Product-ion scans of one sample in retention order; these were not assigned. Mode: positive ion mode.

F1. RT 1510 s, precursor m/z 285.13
|| mass || INTENSITY ||
|| 201.21 || 129 ||
|| 203.08 || 125 ||
|| 215.22 || 444 ||
|| 223.18 || 126 ||
|| 226.15 || 247 ||
|| 229.19 || 415 ||
|| 240.26 || 238 ||
|| 247.21 || 870 ||
|| 247.57 || 142 ||
|| 251.25 || 162 ||
|| 264.15 || 128 ||
|| 265.13 || 999 ||
|| 266.20 || 231 ||
|| 267.16 || 415 ||

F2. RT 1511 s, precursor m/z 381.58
|| mass || INTENSITY ||
|| 222.90 || 29 ||
|| 245.10 || 444 ||
|| 278.15 || 41 ||
|| 281.25 || 55 ||
|| 297.20 || 48 ||
|| 334.23 || 583 ||
|| 334.90 || 75 ||
|| 341.36 || 223 ||
|| 360.66 || 101 ||
|| 362.28 || 999 ||
|| 363.23 || 679 ||
|| 364.03 || 434 ||
|| 365.02 || 164 ||
|| 368.56 || 582 ||

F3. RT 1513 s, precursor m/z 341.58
|| mass || INTENSITY ||
|| 215.06 || 109 ||
|| 247.34 || 76 ||
|| 249.12 || 111 ||
|| 266.03 || 105 ||
|| 267.21 || 602 ||
|| 284.36 || 124 ||
|| 285.22 || 999 ||
|| 309.53 || 164 ||
|| 316.02 || 144 ||
|| 321.31 || 192 ||
|| 323.12 || 192 ||
|| 324.29 || 100 ||
|| 326.65 || 144 ||
|| 329.20 || 325 ||

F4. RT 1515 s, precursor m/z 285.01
|| mass || INTENSITY ||
|| 201.20 || 145 ||
|| 215.07 || 85 ||
|| 219.12 || 148 ||
|| 221.19 || 84 ||
|| 222.97 || 87 ||
|| 229.08 || 85 ||
|| 240.19 || 192 ||
|| 240.89 || 107 ||
|| 242.96 || 77 ||
|| 247.17 || 999 ||
|| 248.20 || 164 ||
|| 253.22 || 99 ||
|| 265.19 || 793 ||
|| 267.25 || 232 ||

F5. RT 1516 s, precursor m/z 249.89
|| mass || INTENSITY ||
|| 203.07 || 334 ||
|| 204.95 || 260 ||
|| 206.02 || 95 ||
|| 209.12 || 85 ||
|| 212.98 || 317 ||
|| 218.00 || 195 ||
|| 221.33 || 178 ||
|| 231.13 || 640 ||
|| 232.06 || 999 ||
|| 233.03 || 104 ||
|| 233.74 || 69 ||
|| 235.10 || 34 ||
|| 249.85 || 23 ||

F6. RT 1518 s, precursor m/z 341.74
|| mass || INTENSITY ||
|| 239.03 || 140 ||
|| 249.32 || 209 ||
|| 267.20 || 251 ||
|| 268.49 || 151 ||
|| 268.97 || 195 ||
|| 282.90 || 98 ||
|| 285.27 || 999 ||
|| 286.11 || 112 ||
|| 287.42 || 225 ||
|| 297.06 || 151 ||
|| 304.23 || 176 ||
|| 317.74 || 109 ||
|| 321.32 || 205 ||
|| 329.66 || 191 ||

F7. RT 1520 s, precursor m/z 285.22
|| mass || INTENSITY ||
|| 201.16 || 216 ||
|| 209.09 || 178 ||
|| 212.13 || 132 ||
|| 215.09 || 135 ||
|| 222.97 || 138 ||
|| 229.13 || 185 ||
|| 237.17 || 133 ||
|| 243.11 || 167 ||
|| 247.17 || 523 ||
|| 248.12 || 196 ||
|| 265.17 || 999 ||
|| 266.13 || 181 ||
|| 267.08 || 345 ||
|| 271.07 || 174 ||

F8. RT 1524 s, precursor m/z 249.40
|| mass || INTENSITY ||
|| 202.22 || 82 ||
|| 203.17 || 217 ||
|| 204.16 || 130 ||
|| 207.04 || 375 ||
|| 213.02 || 226 ||
|| 219.13 || 346 ||
|| 228.87 || 408 ||
|| 231.11 || 999 ||
|| 232.14 || 60 ||
|| 232.94 || 227 ||

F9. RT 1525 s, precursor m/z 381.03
|| mass || INTENSITY ||
|| 290.32 || 323 ||
|| 298.42 || 177 ||
|| 303.13 || 61 ||
|| 333.22 || 132 ||
|| 343.30 || 217 ||
|| 348.97 || 429 ||
|| 361.21 || 915 ||
|| 362.04 || 460 ||
|| 363.17 || 999 ||
|| 364.22 || 156 ||
|| 365.64 || 58 ||
|| 372.85 || 214 ||

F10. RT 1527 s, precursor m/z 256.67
|| mass || INTENSITY ||
|| 201.16 || 89 ||
|| 206.14 || 58 ||
|| 211.12 || 79 ||
|| 213.06 || 77 ||
|| 213.96 || 57 ||
|| 214.98 || 78 ||
|| 219.18 || 348 ||
|| 227.93 || 158 ||
|| 236.15 || 73 ||
|| 237.13 || 999 ||
|| 237.99 || 55 ||
|| 239.12 || 138 ||
|| 240.02 || 74 ||
|| 244.22 || 88 ||

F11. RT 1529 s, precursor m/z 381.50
|| mass || INTENSITY ||
|| 241.14 || 50 ||
|| 262.92 || 280 ||
|| 323.16 || 154 ||
|| 336.92 || 99 ||
|| 345.25 || 319 ||
|| 350.02 || 151 ||
|| 362.14 || 254 ||
|| 363.07 || 338 ||
|| 363.41 || 72 ||
|| 364.24 || 999 ||
|| 365.06 || 301 ||
|| 374.74 || 61 ||

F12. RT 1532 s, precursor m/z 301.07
|| mass || INTENSITY ||
|| 202.93 || 122 ||
|| 204.17 || 199 ||
|| 229.02 || 78 ||
|| 231.18 || 208 ||
|| 240.10 || 999 ||
|| 241.05 || 194 ||
|| 247.16 || 152 ||
|| 247.67 || 101 ||
|| 255.22 || 82 ||
|| 266.86 || 66 ||
|| 268.18 || 88 ||
|| 282.17 || 72 ||
|| 283.18 || 120 ||
|| 284.98 || 116 ||

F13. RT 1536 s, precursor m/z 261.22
|| mass || INTENSITY ||
|| 200.96 || 94 ||
|| 202.92 || 773 ||
|| 203.42 || 117 ||
|| 205.09 || 112 ||
|| 213.30 || 89 ||
|| 217.03 || 183 ||
|| 224.32 || 335 ||
|| 227.02 || 145 ||
|| 229.92 || 66 ||
|| 240.94 || 188 ||
|| 242.88 || 999 ||
|| 244.96 || 124 ||
|| 250.92 || 78 ||
|| 259.02 || 119 ||

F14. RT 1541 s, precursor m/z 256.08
|| mass || INTENSITY ||
|| 200.13 || 130 ||
|| 200.96 || 65 ||
|| 202.23 || 122 ||
|| 215.02 || 417 ||
|| 219.17 || 802 ||
|| 219.98 || 60 ||
|| 221.02 || 58 ||
|| 226.09 || 64 ||
|| 233.92 || 91 ||
|| 236.23 || 120 ||
|| 237.17 || 999 ||
|| 238.10 || 114 ||
|| 239.04 || 105 ||
|| 243.32 || 168 ||

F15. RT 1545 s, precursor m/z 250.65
|| mass || INTENSITY ||
|| 200.93 || 220 ||
|| 201.92 || 147 ||
|| 203.04 || 145 ||
|| 204.18 || 54 ||
|| 205.07 || 194 ||
|| 212.14 || 47 ||
|| 213.13 || 59 ||
|| 214.22 || 119 ||
|| 222.05 || 32 ||
|| 231.06 || 695 ||
|| 232.04 || 725 ||
|| 232.99 || 999 ||
|| 233.27 || 160 ||
|| 239.05 || 51 ||

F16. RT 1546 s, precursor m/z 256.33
|| mass || INTENSITY ||
|| 206.92 || 66 ||
|| 208.02 || 85 ||
|| 209.02 || 225 ||
|| 209.92 || 75 ||
|| 210.95 || 180 ||
|| 219.20 || 460 ||
|| 221.05 || 154 ||
|| 225.35 || 152 ||
|| 236.14 || 102 ||
|| 237.13 || 999 ||
|| 237.44 || 153 ||
|| 238.26 || 110 ||
|| 240.14 || 182 ||
|| 243.08 || 175 ||

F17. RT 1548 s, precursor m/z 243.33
|| mass || INTENSITY ||
|| 200.29 || 189 ||
|| 200.96 || 248 ||
|| 203.10 || 38 ||
|| 205.16 || 672 ||
|| 207.00 || 174 ||
|| 212.94 || 50 ||
|| 213.95 || 281 ||
|| 223.14 || 610 ||
|| 224.07 || 212 ||
|| 225.13 || 999 ||
|| 225.97 || 230 ||
|| 227.06 || 600 ||
|| 243.04 || 808 ||

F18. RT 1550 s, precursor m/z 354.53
|| mass || INTENSITY ||
|| 295.28 || 20 ||
|| 313.38 || 173 ||
|| 313.87 || 59 ||
|| 314.38 || 73 ||
|| 314.88 || 26 ||
|| 331.32 || 999 ||
|| 332.14 || 325 ||
|| 332.62 || 199 ||
|| 333.04 || 47 ||
|| 333.62 || 49 ||
|| 334.13 || 23 ||
|| 335.29 || 51 ||
|| 337.07 || 17 ||
|| 351.79 || 18 ||

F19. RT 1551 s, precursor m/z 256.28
|| mass || INTENSITY ||
|| 201.02 || 163 ||
|| 205.24 || 66 ||
|| 208.10 || 85 ||
|| 209.93 || 145 ||
|| 211.02 || 124 ||
|| 213.12 || 96 ||
|| 214.88 || 183 ||
|| 219.04 || 144 ||
|| 220.96 || 90 ||
|| 228.05 || 203 ||
|| 236.23 || 170 ||
|| 237.15 || 999 ||
|| 238.15 || 68 ||
|| 243.12 || 71 ||

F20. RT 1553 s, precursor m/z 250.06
|| mass || INTENSITY ||
|| 203.12 || 241 ||
|| 204.02 || 43 ||
|| 207.22 || 91 ||
|| 212.06 || 123 ||
|| 213.02 || 105 ||
|| 214.12 || 124 ||
|| 222.00 || 19 ||
|| 228.32 || 39 ||
|| 230.22 || 70 ||
|| 231.05 || 999 ||
|| 232.15 || 138 ||
|| 232.99 || 313 ||
|| 234.52 || 40 ||
|| 247.95 || 56 ||

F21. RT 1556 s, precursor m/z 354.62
|| mass || INTENSITY ||
|| 295.23 || 58 ||
|| 313.38 || 343 ||
|| 314.20 || 126 ||
|| 314.81 || 41 ||
|| 315.39 || 32 ||
|| 329.56 || 37 ||
|| 331.36 || 999 ||
|| 332.11 || 523 ||
|| 332.49 || 284 ||
|| 333.03 || 103 ||
|| 333.59 || 91 ||
|| 334.05 || 46 ||
|| 336.30 || 46 ||
|| 341.15 || 31 ||

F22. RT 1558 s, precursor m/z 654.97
|| mass || INTENSITY ||
|| 637.28 || 999 ||
|| 637.62 || 46 ||
|| 638.21 || 222 ||
|| 639.22 || 108 ||

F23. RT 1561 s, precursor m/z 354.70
|| mass || INTENSITY ||
|| 295.31 || 34 ||
|| 313.36 || 303 ||
|| 314.36 || 102 ||
|| 314.91 || 39 ||
|| 329.53 || 58 ||
|| 330.10 || 35 ||
|| 331.30 || 999 ||
|| 332.03 || 386 ||
|| 332.57 || 214 ||
|| 333.16 || 142 ||
|| 333.93 || 54 ||
|| 334.36 || 28 ||
|| 334.87 || 18 ||
|| 336.35 || 28 ||

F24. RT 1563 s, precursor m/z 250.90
|| mass || INTENSITY ||
|| 207.00 || 525 ||
|| 207.40 || 82 ||
|| 209.11 || 96 ||
|| 212.15 || 26 ||
|| 212.90 || 145 ||
|| 217.15 || 265 ||
|| 221.04 || 82 ||
|| 222.23 || 101 ||
|| 223.99 || 200 ||
|| 231.08 || 999 ||
|| 232.06 || 370 ||
|| 232.96 || 506 ||
|| 234.06 || 166 ||
|| 237.82 || 79 ||

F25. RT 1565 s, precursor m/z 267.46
|| mass || INTENSITY ||
|| 205.12 || 47 ||
|| 206.97 || 15 ||
|| 209.00 || 18 ||
|| 210.39 || 26 ||
|| 213.04 || 13 ||
|| 225.82 || 16 ||
|| 237.12 || 17 ||
|| 247.32 || 156 ||
|| 248.12 || 146 ||
|| 249.11 || 999 ||
|| 250.14 || 108 ||
|| 251.32 || 17 ||
|| 265.94 || 15 ||

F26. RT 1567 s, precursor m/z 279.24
|| mass || INTENSITY ||
|| 200.98 || 456 ||
|| 201.93 || 20 ||
|| 203.02 || 43 ||
|| 205.02 || 26 ||
|| 213.82 || 29 ||
|| 219.00 || 999 ||
|| 219.96 || 120 ||
|| 221.04 || 208 ||
|| 234.12 || 21 ||
|| 235.09 || 30 ||
|| 240.97 || 21 ||
|| 257.83 || 24 ||
|| 259.07 || 169 ||
|| 261.08 || 53 ||

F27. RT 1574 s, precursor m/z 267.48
|| mass || INTENSITY ||
|| 202.92 || 12 ||
|| 207.12 || 141 ||
|| 209.07 || 23 ||
|| 211.09 || 37 ||
|| 216.03 || 24 ||
|| 219.32 || 22 ||
|| 229.06 || 31 ||
|| 232.14 || 60 ||
|| 234.86 || 20 ||
|| 235.86 || 15 ||
|| 247.24 || 128 ||
|| 249.12 || 999 ||
|| 250.04 || 130 ||
|| 250.30 || 12 ||

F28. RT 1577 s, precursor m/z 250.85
|| mass || INTENSITY ||
|| 203.06 || 56 ||
|| 205.02 || 151 ||
|| 207.02 || 81 ||
|| 208.20 || 19 ||
|| 213.23 || 141 ||
|| 214.02 || 12 ||
|| 216.14 || 39 ||
|| 218.08 || 80 ||
|| 218.92 || 68 ||
|| 230.35 || 75 ||
|| 231.18 || 999 ||
|| 232.11 || 308 ||
|| 233.01 || 549 ||
|| 233.93 || 107 ||

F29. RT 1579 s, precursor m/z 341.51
|| mass || INTENSITY ||
|| 207.92 || 320 ||
|| 247.04 || 232 ||
|| 249.16 || 139 ||
|| 250.45 || 157 ||
|| 267.24 || 999 ||
|| 269.35 || 144 ||
|| 282.23 || 148 ||
|| 283.59 || 219 ||
|| 285.19 || 924 ||
|| 303.28 || 419 ||
|| 304.32 || 315 ||
|| 311.36 || 167 ||
|| 321.24 || 739 ||
|| 322.32 || 169 ||

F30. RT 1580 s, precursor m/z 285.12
|| mass || INTENSITY ||
|| 201.04 || 778 ||
|| 204.84 || 225 ||
|| 215.06 || 271 ||
|| 219.04 || 528 ||
|| 229.16 || 788 ||
|| 240.18 || 989 ||
|| 246.20 || 204 ||
|| 247.18 || 459 ||
|| 256.10 || 188 ||
|| 265.20 || 999 ||
|| 266.17 || 371 ||
|| 267.14 || 271 ||
|| 268.24 || 473 ||
|| 285.16 || 355 ||

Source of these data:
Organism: Glutamicibacter arilaitensis
MS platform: impact
Strain: JB182
Treatment: untreated (no desferrioxamine)
Medium: 10% liquid cheese curd medium
Setting: large scale culture
Title: fractionated extractions JB182 qTOF Fractions D E F
